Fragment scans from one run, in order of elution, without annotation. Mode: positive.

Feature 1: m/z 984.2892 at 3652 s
strong (>30%): 355.0937 433.2972
medium (5-30%): 267.0134 281.0381 282.1494 341.1252 342.0137 356.0496 357.0027 371.0977 372.1151 373.1705 429.1189 430.1509 431.1037 434.2406 445.1681 446.3596 447.2055 837.7681 965.8840 966.9460

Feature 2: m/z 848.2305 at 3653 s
strong (>30%): 237.0457 788.6354
medium (5-30%): 184.0512 207.0069 237.8344 311.0858 355.0772 385.1797 503.1865 706.6766 707.6464 789.6433 804.6361 805.6357
weak (<5%): 371.1468 787.6274

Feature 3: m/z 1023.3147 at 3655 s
strong (>30%): 402.2668 743.6240 777.6115 835.6998 836.7487 841.8580 862.7001 963.9604 965.0076 1006.0446 1007.0029
medium (5-30%): 371.0436 405.2996 440.4368 607.5552 717.0190 736.7249 757.3387 845.0215 892.0612 926.6456 943.2434

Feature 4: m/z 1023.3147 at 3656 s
strong (>30%): 835.7655 963.9049 979.9319 1005.6991
medium (5-30%): 415.4643 430.1699 697.8334 757.7072 776.8268 809.7689 816.2585 820.9912 836.8280 838.0424 848.9227 887.6494 889.6577 949.0101 962.9487 966.1110 1006.3187 1007.0208

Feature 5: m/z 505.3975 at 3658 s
strong (>30%): 280.9927 283.0050 487.5633
medium (5-30%): 175.0937 282.0509 375.3858 417.2441 431.4039 442.3904 445.3448 448.5092 459.7018 460.3582 469.5758 470.3248 486.4694 488.7697 496.8206 497.5564
weak (<5%): 222.1715 343.1135 463.3951

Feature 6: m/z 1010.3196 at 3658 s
strong (>30%): 433.2307 434.2327
medium (5-30%): 136.0515 193.9100 313.2730 340.2953 345.9699 363.2122 424.2440 485.4665 503.4699 579.5453 626.0872 670.4464 776.5471 843.4008

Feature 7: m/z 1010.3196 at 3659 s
strong (>30%): 433.2725 434.2668
medium (5-30%): 416.2382 435.2962 459.3467 698.5513 955.6298 992.8918 993.9313
weak (<5%): 415.2772 460.3605 626.5192

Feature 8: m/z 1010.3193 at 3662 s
strong (>30%): 313.2726 433.2308
medium (5-30%): 103.9898 120.9655 172.9699 176.9915 195.0016 242.1099 314.2744 368.0021 415.2175 434.2321 463.7024 520.6017 655.2091 845.2807 850.4830
weak (<5%): 115.0327 311.2952 374.9836 623.5818 795.0601

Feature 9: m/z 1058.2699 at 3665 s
strong (>30%): 281.0422 340.9819 355.0586 356.0885 357.1702 371.1623 373.1491 429.1553 445.0752 447.1719
medium (5-30%): 250.9641 266.8687 282.1783 282.9646 324.9678 342.0551 343.0231 372.1060 430.2111 431.1526 446.2175 521.1400

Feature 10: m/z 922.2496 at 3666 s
strong (>30%): 237.0844
medium (5-30%): 207.0263 311.0808 341.0009 355.0575 371.1047 385.1234 429.0791 445.1319 459.1675 836.8304
weak (<5%): 519.1864 533.1602 607.2609

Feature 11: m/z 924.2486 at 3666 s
strong (>30%): 237.0779
medium (5-30%): 238.0783 239.0748 311.0943
weak (<5%): 269.8317 459.2945 599.4306

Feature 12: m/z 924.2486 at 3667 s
strong (>30%): 237.0211
medium (5-30%): 207.0130 238.0187 239.0585 311.0853 341.0384 343.0577 355.1371 356.1218 357.1028 371.1637 372.1739 429.1965 431.0929 445.1743 447.1775 609.1288
weak (<5%): 312.0836 385.0827 446.2288 535.2189

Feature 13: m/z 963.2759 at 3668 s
strong (>30%): 785.0918 906.5284 945.9543 946.7622
medium (5-30%): 563.5194 639.5323 648.4741 664.5487 681.0198 711.1838 761.6069 824.6691 836.9186 840.8804 878.1184 903.9154 904.7305 905.5813 919.8663 928.8914 932.9619 947.6749

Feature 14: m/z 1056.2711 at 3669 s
strong (>30%): 267.0511 281.1056 341.0714 355.1044 356.1735 371.1508 372.1536 429.1166 430.2168 445.1502 446.1102
medium (5-30%): 250.9666 268.1607 282.1245 325.0705 326.0502 328.1356 342.0728 503.2708 504.2584 519.3281 520.2362

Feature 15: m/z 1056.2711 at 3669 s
strong (>30%): 267.0034 281.0432 341.0459 355.0910 371.0718 429.0978 445.1870
medium (5-30%): 248.9822 251.0656 265.0518 325.0338 415.1487 503.1448 519.1320
weak (<5%): 223.0156

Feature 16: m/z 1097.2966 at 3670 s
strong (>30%): 430.3041 467.7695 811.7836 813.2903 861.8943 932.2115 951.1631 981.7133 982.4077 1063.6416 1068.8973
medium (5-30%): 454.2999 535.0762 613.3907 696.7635 733.0294 772.5308 778.1925 839.3252 909.6680 1037.1329 1038.6785

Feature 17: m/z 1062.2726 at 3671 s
strong (>30%): 343.0328 357.0716 373.1160 374.1414

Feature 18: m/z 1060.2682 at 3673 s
strong (>30%): 340.9900 343.0785 355.0897 356.0645 357.0499 358.0995 371.1414 372.0957 373.0641 429.2205 431.1050 445.1578 446.1464 447.1318 448.2234
medium (5-30%): 267.0123 281.0372 283.0496 374.0173 449.0475 520.0829 521.1567

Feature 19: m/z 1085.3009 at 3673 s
strong (>30%): 281.0598 341.0330 355.0582 371.1338 445.0988 1037.2076
medium (5-30%): 266.9695 282.0028 324.7867 343.0707 356.0989 372.0087 373.0233 429.0863 430.0869 431.1843 447.0001 503.0816 519.2707 577.2073 1051.3584 1068.1193

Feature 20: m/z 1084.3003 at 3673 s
strong (>30%): 341.0853 355.0988 371.1020 429.1457 445.1666 1066.0049
medium (5-30%): 251.0058 267.0298 281.1610 325.1464 415.2509 503.2061 519.1740 593.3490 713.2795 743.5419 759.1089 900.9409 914.7178 941.8876 998.5608 1067.0264

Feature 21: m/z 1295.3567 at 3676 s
strong (>30%): 1260.3931
medium (5-30%): 281.1196 355.1945 356.1445 359.2185 430.1161 799.0621 1041.0504 1244.3756
weak (<5%): 504.2814 520.2620

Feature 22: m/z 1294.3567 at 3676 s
strong (>30%): 429.0729 1259.3145
medium (5-30%): 341.0137 355.1204 371.1605 445.1364 1241.9037 1257.6740
weak (<5%): 281.0405 342.6750 356.0450 550.3060

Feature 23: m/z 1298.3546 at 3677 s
strong (>30%): 1262.6847 1263.3789
medium (5-30%): 286.1475 430.2331 431.2652 505.1527 506.1949 809.7183 1247.4607 1280.3353
weak (<5%): 327.1734 503.4286 580.7544 597.0557 802.4230

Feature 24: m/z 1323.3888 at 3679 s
strong (>30%): 429.1205 431.0650 1261.3304
medium (5-30%): 265.0139 281.0764 324.9579 341.0798 343.2670 355.1672 356.2722 371.2633 430.1046 445.0501 503.0824 504.0787 651.4347 725.4156 757.6305 935.4830 991.8330 1244.8568

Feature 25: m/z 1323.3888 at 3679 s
strong (>30%): 341.0790 355.1616 429.1537 1260.4674
medium (5-30%): 282.1666 325.9949 342.0813 356.1348 371.1111 372.1434 445.2421 446.2674 503.3259 504.1537 519.1914 725.2982 885.0085 1243.7402 1259.6074
weak (<5%): 325.0326 326.7626

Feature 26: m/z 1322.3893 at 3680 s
strong (>30%): 341.0439 355.0723 429.1992 503.1616 1259.0631
medium (5-30%): 266.9841 281.1378 324.9861 327.2671 339.0625 371.1370 415.1841 445.0584 501.4286 725.2418 798.8223 1251.2289 1304.1815
weak (<5%): 577.2191

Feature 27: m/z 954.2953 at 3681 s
strong (>30%): 237.0779
medium (5-30%): 238.0780 239.0746

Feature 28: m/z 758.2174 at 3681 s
strong (>30%): 149.0443 221.0835 225.0420 281.0501 299.0606 341.0166 355.0686 359.0273 415.0351
medium (5-30%): 167.0547 184.0725 239.0939 285.0086 326.9641 344.9751 429.0873 475.0014
weak (<5%): 147.0651 223.0625

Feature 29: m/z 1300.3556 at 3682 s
strong (>30%): 1265.3531
medium (5-30%): 1264.2255

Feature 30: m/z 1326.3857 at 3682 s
strong (>30%): 357.1955 430.1926 431.3309 1263.3419
medium (5-30%): 325.9618 326.9667 340.9457 344.1150 355.1445 356.2614 358.1644 373.1393 416.0794 429.1816 449.1131 505.3216 507.1827 577.9368 650.5602 913.1012 1039.2942 1261.8063

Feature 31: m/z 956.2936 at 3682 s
strong (>30%): 237.0780 238.0781 239.0745 899.4542 900.4546
medium (5-30%): 98.0499 143.9407 174.8785 235.2882 235.9718 240.0752 251.1834 259.2704 286.2410 315.7635 351.1522 372.4139 786.2078 908.0665 931.0715

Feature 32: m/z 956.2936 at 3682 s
strong (>30%): 907.2340
medium (5-30%): 237.0661 239.0656 899.5698 900.5540

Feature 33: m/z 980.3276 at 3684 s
strong (>30%): 835.7041 904.2867
medium (5-30%): 238.0708 267.0623 269.9377 385.0466 415.0084 429.4698 430.1691 601.5809 607.3041 665.5996 776.7037 793.6482 817.6968 903.1901 948.9727 963.2041 964.1022
weak (<5%): 727.9381

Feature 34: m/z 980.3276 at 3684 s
strong (>30%): 600.7130 903.3937
medium (5-30%): 237.1318 281.1004 313.3612 429.2591 489.0475 503.2674 504.0661 599.7593 607.4008 637.7859 671.5668 681.3041 696.0084 724.7190 813.9646 836.8958 861.4084 902.5275 920.9824 962.9861

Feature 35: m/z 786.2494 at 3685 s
strong (>30%): 184.0274 667.1267 726.5829
medium (5-30%): 281.0352 355.1429 429.1436 503.1513 577.2547 601.6219 602.6661 644.7775 645.7322 727.6238 767.7144 768.7655 769.4426
weak (<5%): 643.8475 651.2212

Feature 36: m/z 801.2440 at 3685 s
strong (>30%): 184.0665 659.6254 660.7803
medium (5-30%): 185.0636 638.7399 677.5731 737.6538 741.6857 757.5236 782.8657 783.7983
weak (<5%): 740.9276 758.6282

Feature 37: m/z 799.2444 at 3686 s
strong (>30%): 184.0581 739.6146
medium (5-30%): 571.6042 615.6274 657.8739 658.7307 675.6399 740.7101 755.5619 781.5487
weak (<5%): 511.5006 521.7239 656.6920

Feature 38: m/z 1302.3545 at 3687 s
strong (>30%): 1267.3741

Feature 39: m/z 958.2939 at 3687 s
strong (>30%): 909.2944
medium (5-30%): 908.4589
weak (<5%): 237.1120 239.0088

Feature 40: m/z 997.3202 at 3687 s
strong (>30%): 835.8090
medium (5-30%): 713.7295 716.0977 767.7882 836.5417 883.0521 948.3767 979.5833
weak (<5%): 715.2047 739.5269 839.8978 980.3871

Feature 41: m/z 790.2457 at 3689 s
strong (>30%): 184.0144
medium (5-30%): 185.0145 186.1049 605.6761 771.8052

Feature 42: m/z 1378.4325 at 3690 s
strong (>30%): 657.6357 749.4729 1176.1338 1235.0438
medium (5-30%): 872.2754 1194.8187

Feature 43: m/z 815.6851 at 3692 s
strong (>30%): 184.0298
medium (5-30%): 185.0221 186.0031 796.7145 797.7319

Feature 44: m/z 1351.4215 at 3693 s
strong (>30%): 361.1932 792.4297 896.1056 1007.7573 1026.0073 1061.8179 1082.2893 1147.0663 1292.6843 1308.2438 1320.3416 1333.1396
medium (5-30%): 606.3193 652.7610 810.1592 867.7689 885.6625 908.6361 947.3690 1049.7947 1054.0507 1145.8885

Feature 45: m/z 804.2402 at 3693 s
strong (>30%): 184.0709 420.3624 745.6077 755.2654 760.6505 761.6351
medium (5-30%): 355.1407 357.0959 371.1683 385.3003 386.1361 605.6533 619.6788 662.6356 663.7065 679.6791 681.7812 727.2776 744.7086 759.8876 785.7728 786.7863

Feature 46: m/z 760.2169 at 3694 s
strong (>30%): 149.0442 221.0834 225.0419 281.0499 283.0473 299.0605 300.0611 301.0577 341.0162 355.0684 359.0270 360.0277 361.0246 415.0349 417.0335
medium (5-30%): 167.0546 239.0937 282.0501 342.0164 343.0143 344.9743 357.0662

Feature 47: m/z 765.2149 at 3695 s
strong (>30%): 149.0441 184.0723 301.0582 302.0586
medium (5-30%): 151.0408 185.0758 223.0784 281.0486 283.0468 284.0477 285.0449 300.0613 303.0541 358.0666 359.0634 361.0243 362.0234 363.0218 364.0216 418.0316 419.0323 420.0311

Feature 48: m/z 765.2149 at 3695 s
strong (>30%): 183.9966 282.0340 283.0262 284.0161 285.0215 432.0997 433.0811 434.0937 506.1333 507.1306 508.1023 509.1183 510.1155 765.2112
medium (5-30%): 281.0585 286.0819 287.0840 344.9881 359.0481 431.0717 435.0914 748.1207

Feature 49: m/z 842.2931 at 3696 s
strong (>30%): 184.0723
medium (5-30%): 100.1117 185.0759

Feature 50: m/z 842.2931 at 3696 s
strong (>30%): 184.0668 656.6332 657.7319 756.7213 782.6404
medium (5-30%): 185.1114 186.0536 475.3235 509.5035 655.6057 658.8374 663.1720 757.6637 759.7249 764.6543 781.8230 783.7620 784.6705 823.8673 824.8184 832.9521 833.6997

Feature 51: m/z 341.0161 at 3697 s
strong (>30%): 285.2626 324.9264
medium (5-30%): 81.0930 95.0564 97.0640 109.1253 111.0990 123.0323 137.0409 266.2147 267.2044
weak (<5%): 248.1451 322.2080 323.2950

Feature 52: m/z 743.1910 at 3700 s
strong (>30%): 683.5739 684.5339
medium (5-30%): 355.1201 356.1039 372.1561 445.2429 446.1160 520.2266 602.6752 645.6471 682.7296 724.7238 725.7048 726.3842
weak (<5%): 184.0606 281.0666 371.1490 473.3662 594.2499 601.6395 644.6014

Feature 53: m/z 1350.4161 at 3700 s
strong (>30%): 652.5532 869.8311 897.4023 984.9166 1095.1667 1147.1243 1290.6538 1291.4664 1332.2750
medium (5-30%): 642.1320 816.9122 840.6775 844.0544 1036.2302 1092.6417 1093.9304 1127.3177 1213.6824 1262.9438 1293.4191 1320.4231 1333.2996

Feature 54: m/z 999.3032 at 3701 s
strong (>30%): 341.0731 355.1174 356.0824 357.1141 371.2319 372.1995 430.1513 431.1804 445.2039 446.1281 447.1767 448.1523 835.8165 836.8827 837.8523 981.9076
medium (5-30%): 281.1335 373.1412 429.1539 432.1795 939.0507 980.9398

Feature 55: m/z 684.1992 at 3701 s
strong (>30%): 149.0442 221.0833 225.0419 341.0164 355.0684 359.0271
medium (5-30%): 167.0546 223.0623 239.0937 281.0497 285.0084 299.0602 400.9830 418.9942 429.0870
weak (<5%): 475.0007

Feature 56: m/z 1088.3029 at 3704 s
strong (>30%): 343.0359 355.0834 356.0812 357.0707 373.1185 429.2617 430.0952 431.1849 445.1678 446.2936 505.1703 809.8163 952.9019 1039.2550 1069.9503 1070.9232
medium (5-30%): 281.1254 326.8831 341.0039 371.1342 374.0438 504.0559

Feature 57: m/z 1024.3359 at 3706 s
strong (>30%): 340.9586 355.0809 371.0870 402.2039 428.2366 430.1292 431.2140 837.9218 966.2700 982.7776 1007.9972 1009.0317
medium (5-30%): 267.1176 372.1053 429.1056 503.1486 631.6207 731.5377 835.8247 869.6687 948.2543 968.0006

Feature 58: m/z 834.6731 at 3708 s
strong (>30%): 776.6841
medium (5-30%): 652.7009 774.6902 775.6737
weak (<5%): 649.6125

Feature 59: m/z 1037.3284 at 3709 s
strong (>30%): 729.5891 731.5210 1020.2026
medium (5-30%): 428.3947 429.3058 430.3138 461.2693 463.2077 487.2921 699.3064 774.1274 784.8707 786.9670 789.5558 814.9050 834.7709 836.5687 952.7948 953.8868 962.9589 1003.0934 1021.0741

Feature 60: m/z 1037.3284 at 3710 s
strong (>30%): 428.8125 952.7701 1019.0419 1019.9143 1020.8715
medium (5-30%): 433.3904 459.3005 564.0753 610.0635 683.4631 728.3724 757.7096 770.7560 809.9075 830.3473 835.7985 853.8816 906.0498 919.2023 975.8210 980.0938 993.2241

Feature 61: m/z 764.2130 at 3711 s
strong (>30%): 184.0717
medium (5-30%): 185.0753 281.1094 282.0838 283.0417 284.0493 285.1711 431.2039 433.1478 506.1568 507.1718 508.2157 509.1997 623.6781
weak (<5%): 432.1314 434.0724 505.2331

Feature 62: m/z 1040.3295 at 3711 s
strong (>30%): 430.3289 729.6741 730.6346 731.5754 732.6177 835.8082 836.9056 1022.0294 1022.9430
medium (5-30%): 355.1053 371.0800 428.2440 429.2072 431.2252 809.7119 810.7374 889.1398 955.7280 980.0271 981.0061 982.1318 1027.0114

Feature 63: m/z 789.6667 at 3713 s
strong (>30%): 184.0350
medium (5-30%): 185.0004 771.7427
weak (<5%): 186.0455 770.7601

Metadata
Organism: Mus musculus
MS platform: LTQ Orbitrap Velos Pro
Method: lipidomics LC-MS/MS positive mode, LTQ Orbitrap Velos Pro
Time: 2 days
Material: lung
Title: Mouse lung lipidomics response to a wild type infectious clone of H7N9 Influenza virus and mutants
